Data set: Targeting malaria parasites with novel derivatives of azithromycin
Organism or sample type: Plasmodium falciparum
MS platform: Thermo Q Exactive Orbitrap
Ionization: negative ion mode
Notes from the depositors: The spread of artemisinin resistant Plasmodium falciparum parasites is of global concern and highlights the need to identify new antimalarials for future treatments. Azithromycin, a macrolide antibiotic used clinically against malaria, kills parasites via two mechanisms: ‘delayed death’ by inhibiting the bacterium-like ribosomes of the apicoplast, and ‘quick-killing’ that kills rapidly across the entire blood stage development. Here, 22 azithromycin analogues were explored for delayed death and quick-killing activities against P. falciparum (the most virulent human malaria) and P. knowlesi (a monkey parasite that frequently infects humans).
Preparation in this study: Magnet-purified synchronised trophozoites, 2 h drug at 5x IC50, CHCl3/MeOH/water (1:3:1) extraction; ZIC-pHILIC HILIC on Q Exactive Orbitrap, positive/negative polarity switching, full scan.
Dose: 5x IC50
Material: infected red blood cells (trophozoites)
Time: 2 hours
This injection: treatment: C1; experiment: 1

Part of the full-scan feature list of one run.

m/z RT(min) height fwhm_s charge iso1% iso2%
564.585 13.89 7.5e4 13 - - -
482.811 13.89 5.0e4 9 - - -
620.548 13.89 4.8e4 14 - - -
545.725 13.89 4.8e4 4 - - -
423.928 13.89 4.7e4 13 - - -
229.083 13.89 4.4e4 10 - - -
434.763 13.89 4.2e4 10 - - -
427.810 13.89 4.0e4 11 - - -
487.767 13.89 3.9e4 10 - - -
540.769 13.89 3.8e4 8 - - -
547.722 13.89 3.8e4 11 - - -
174.947 13.89 3.8e4 6 - - -
542.767 13.89 3.7e4 12 - - -
618.550 13.89 3.6e4 14 - - -
535.814 13.89 3.5e4 15 - - -
154.881 13.90 2.6e5 39 - - -
502.633 13.90 1.5e5 20 - - -
384.718 13.90 1.4e5 18 - - -
169.098 13.90 1.1e5 23 - - -
134.943 13.90 1.0e5 37 - - -
558.595 13.90 8.4e4 13 - - -
205.887 13.90 7.3e4 16 - - -
412.032 13.90 5.8e4 14 - - -
448.668 13.90 5.3e4 12 - - -
537.848 13.90 4.0e4 8 - - -
332.751 13.90 3.6e4 9 - - -
277.051 13.90 3.4e4 19 - - -
497.677 13.90 3.4e4 12 - - -
328.757 13.92 2.9e5 25 - - -
560.591 13.92 1.3e5 14 - - -
363.972 13.92 7.7e4 23 - - -
361.975 13.92 7.2e4 20 - - -
506.627 13.92 6.1e4 14 - - -
292.072 13.92 5.3e4 9 - - -
430.042 13.92 5.3e4 12 - - -
533.106 13.92 5.0e4 10 - - -
550.681 13.92 4.5e4 10 - - -
98.955 13.92 4.3e4 11 - - -
510.218 13.92 4.3e4 10 - - -
311.894 13.92 4.0e4 13 - - -
